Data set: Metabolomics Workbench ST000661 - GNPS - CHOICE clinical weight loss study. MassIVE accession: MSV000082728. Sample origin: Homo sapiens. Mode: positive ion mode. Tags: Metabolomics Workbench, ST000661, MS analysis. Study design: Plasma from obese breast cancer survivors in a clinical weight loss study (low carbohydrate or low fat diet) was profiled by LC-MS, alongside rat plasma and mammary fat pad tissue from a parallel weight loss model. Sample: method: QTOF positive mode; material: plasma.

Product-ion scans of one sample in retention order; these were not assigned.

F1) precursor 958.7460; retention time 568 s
Mz 339.293; RelativeIntensity 137,
Mz 599.508; RelativeIntensity 295,
Mz 613.484; RelativeIntensity 444,
Mz 623.502; RelativeIntensity 275,
Mz 647.504; RelativeIntensity 3420,
Mz 649.517; RelativeIntensity 2115,
Mz 671.501; RelativeIntensity 121,
Mz 764.584; RelativeIntensity 127,
Mz 923.699; RelativeIntensity 195,
Mz 941.723; RelativeIntensity 1527,
Mz 955.722; RelativeIntensity 144,
Mz 958.748; RelativeIntensity 9999

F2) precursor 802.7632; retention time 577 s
Mz 184.075; RelativeIntensity 737,
Mz 264.271; RelativeIntensity 738,
Mz 502.501; RelativeIntensity 1298,
Mz 503.401; RelativeIntensity 1091,
Mz 505.427; RelativeIntensity 752,
Mz 520.508; RelativeIntensity 1723,
Mz 522.521; RelativeIntensity 2111,
Mz 538.520; RelativeIntensity 621,
Mz 540.536; RelativeIntensity 661,
Mz 546.520; RelativeIntensity 518,
Mz 547.474; RelativeIntensity 990,
Mz 548.541; RelativeIntensity 537,
Mz 561.486; RelativeIntensity 544,
Mz 573.482; RelativeIntensity 531,
Mz 575.502; RelativeIntensity 619,
Mz 601.518; RelativeIntensity 2584,
Mz 784.755; RelativeIntensity 4776,
Mz 802.759; RelativeIntensity 9999

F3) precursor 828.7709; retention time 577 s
Mz 507.441; RelativeIntensity 890,
Mz 520.510; RelativeIntensity 508,
Mz 531.439; RelativeIntensity 1483,
Mz 533.475; RelativeIntensity 650,
Mz 544.501; RelativeIntensity 656,
Mz 546.525; RelativeIntensity 2337,
Mz 548.533; RelativeIntensity 2357,
Mz 564.539; RelativeIntensity 633,
Mz 566.559; RelativeIntensity 642,
Mz 571.472; RelativeIntensity 644,
Mz 573.484; RelativeIntensity 726,
Mz 597.481; RelativeIntensity 573,
Mz 599.505; RelativeIntensity 1443,
Mz 605.540; RelativeIntensity 680,
Mz 743.645; RelativeIntensity 511,
Mz 810.771; RelativeIntensity 2160,
Mz 811.675; RelativeIntensity 1345,
Mz 828.778; RelativeIntensity 9999

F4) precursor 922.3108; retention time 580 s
Mz 208.037; RelativeIntensity 139,
Mz 221.084; RelativeIntensity 1186,
Mz 222.083; RelativeIntensity 726,
Mz 266.997; RelativeIntensity 210,
Mz 281.051; RelativeIntensity 233,
Mz 283.052; RelativeIntensity 108,
Mz 295.103; RelativeIntensity 956,
Mz 296.099; RelativeIntensity 166,
Mz 297.099; RelativeIntensity 258,
Mz 369.125; RelativeIntensity 905,
Mz 370.122; RelativeIntensity 453,
Mz 371.124; RelativeIntensity 495,
Mz 617.463; RelativeIntensity 319,
Mz 643.468; RelativeIntensity 81,
Mz 922.309; RelativeIntensity 9999

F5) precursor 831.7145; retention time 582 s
Mz 59.065; RelativeIntensity 272,
Mz 184.074; RelativeIntensity 480,
Mz 195.041; RelativeIntensity 384,
Mz 415.353; RelativeIntensity 320,
Mz 537.484; RelativeIntensity 228,
Mz 537.503; RelativeIntensity 273,
Mz 545.456; RelativeIntensity 275,
Mz 549.413; RelativeIntensity 553,
Mz 558.452; RelativeIntensity 372,
Mz 575.500; RelativeIntensity 283,
Mz 576.498; RelativeIntensity 850,
Mz 648.504; RelativeIntensity 400,
Mz 771.489; RelativeIntensity 327,
Mz 813.768; RelativeIntensity 336,
Mz 821.634; RelativeIntensity 1127,
Mz 821.666; RelativeIntensity 1070,
Mz 821.692; RelativeIntensity 338,
Mz 831.716; RelativeIntensity 9999

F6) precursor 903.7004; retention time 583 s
Mz 573.499; RelativeIntensity 389,
Mz 578.535; RelativeIntensity 586,
Mz 593.478; RelativeIntensity 594,
Mz 649.558; RelativeIntensity 621,
Mz 845.671; RelativeIntensity 709,
Mz 897.651; RelativeIntensity 974,
Mz 897.697; RelativeIntensity 2070,
Mz 897.728; RelativeIntensity 487,
Mz 903.704; RelativeIntensity 9999

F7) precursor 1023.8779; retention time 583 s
Mz 184.074; RelativeIntensity 1542,
Mz 195.038; RelativeIntensity 133,
Mz 741.625; RelativeIntensity 124,
Mz 767.651; RelativeIntensity 110,
Mz 829.690; RelativeIntensity 129,
Mz 941.715; RelativeIntensity 169,
Mz 963.571; RelativeIntensity 50,
Mz 963.688; RelativeIntensity 58,
Mz 971.715; RelativeIntensity 70,
Mz 1020.605; RelativeIntensity 51,
Mz 1023.880; RelativeIntensity 9999

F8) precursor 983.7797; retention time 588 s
Mz 59.064; RelativeIntensity 347,
Mz 601.537; RelativeIntensity 262,
Mz 789.631; RelativeIntensity 677,
Mz 898.687; RelativeIntensity 1175,
Mz 898.713; RelativeIntensity 401,
Mz 907.512; RelativeIntensity 323,
Mz 923.595; RelativeIntensity 163,
Mz 923.710; RelativeIntensity 633,
Mz 923.735; RelativeIntensity 569,
Mz 925.722; RelativeIntensity 2030,
Mz 927.801; RelativeIntensity 326,
Mz 966.716; RelativeIntensity 749,
Mz 983.780; RelativeIntensity 9999

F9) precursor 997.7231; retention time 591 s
Mz 177.164; RelativeIntensity 93,
Mz 184.075; RelativeIntensity 309,
Mz 195.036; RelativeIntensity 512,
Mz 196.042; RelativeIntensity 98,
Mz 207.043; RelativeIntensity 176,
Mz 221.083; RelativeIntensity 424,
Mz 222.088; RelativeIntensity 131,
Mz 281.042; RelativeIntensity 170,
Mz 295.100; RelativeIntensity 180,
Mz 369.117; RelativeIntensity 101,
Mz 651.520; RelativeIntensity 89,
Mz 652.536; RelativeIntensity 89,
Mz 679.495; RelativeIntensity 183,
Mz 743.432; RelativeIntensity 143,
Mz 937.445; RelativeIntensity 107,
Mz 937.559; RelativeIntensity 161,
Mz 937.622; RelativeIntensity 107,
Mz 997.725; RelativeIntensity 9999

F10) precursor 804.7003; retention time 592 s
Mz 264.266; RelativeIntensity 967,
Mz 505.423; RelativeIntensity 1521,
Mz 507.441; RelativeIntensity 1126,
Mz 516.525; RelativeIntensity 1125,
Mz 522.521; RelativeIntensity 4225,
Mz 531.439; RelativeIntensity 945,
Mz 533.458; RelativeIntensity 1058,
Mz 540.530; RelativeIntensity 1730,
Mz 548.539; RelativeIntensity 1502,
Mz 549.484; RelativeIntensity 2452,
Mz 575.499; RelativeIntensity 1858,
Mz 577.519; RelativeIntensity 1109,
Mz 603.530; RelativeIntensity 2934,
Mz 621.494; RelativeIntensity 1150,
Mz 744.616; RelativeIntensity 1153,
Mz 745.475; RelativeIntensity 1435,
Mz 786.767; RelativeIntensity 5816,
Mz 804.707; RelativeIntensity 9999

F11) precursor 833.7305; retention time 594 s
Mz 184.070; RelativeIntensity 250,
Mz 253.026; RelativeIntensity 282,
Mz 534.451; RelativeIntensity 274,
Mz 547.476; RelativeIntensity 720,
Mz 553.475; RelativeIntensity 501,
Mz 576.508; RelativeIntensity 341,
Mz 577.504; RelativeIntensity 654,
Mz 578.515; RelativeIntensity 647,
Mz 605.502; RelativeIntensity 233,
Mz 650.577; RelativeIntensity 302,
Mz 773.609; RelativeIntensity 964,
Mz 773.630; RelativeIntensity 198,
Mz 774.566; RelativeIntensity 649,
Mz 797.669; RelativeIntensity 1055,
Mz 815.657; RelativeIntensity 768,
Mz 815.677; RelativeIntensity 889,
Mz 815.702; RelativeIntensity 203,
Mz 833.725; RelativeIntensity 9999

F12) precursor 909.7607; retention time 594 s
Mz 59.063; RelativeIntensity 425,
Mz 545.451; RelativeIntensity 332,
Mz 547.469; RelativeIntensity 1455,
Mz 564.490; RelativeIntensity 123,
Mz 573.484; RelativeIntensity 1059,
Mz 578.515; RelativeIntensity 166,
Mz 599.504; RelativeIntensity 593,
Mz 601.513; RelativeIntensity 272,
Mz 635.465; RelativeIntensity 163,
Mz 636.474; RelativeIntensity 218,
Mz 824.684; RelativeIntensity 646,
Mz 849.680; RelativeIntensity 201,
Mz 849.710; RelativeIntensity 314,
Mz 851.705; RelativeIntensity 352,
Mz 892.714; RelativeIntensity 116,
Mz 906.853; RelativeIntensity 104,
Mz 906.930; RelativeIntensity 104,
Mz 909.759; RelativeIntensity 9999
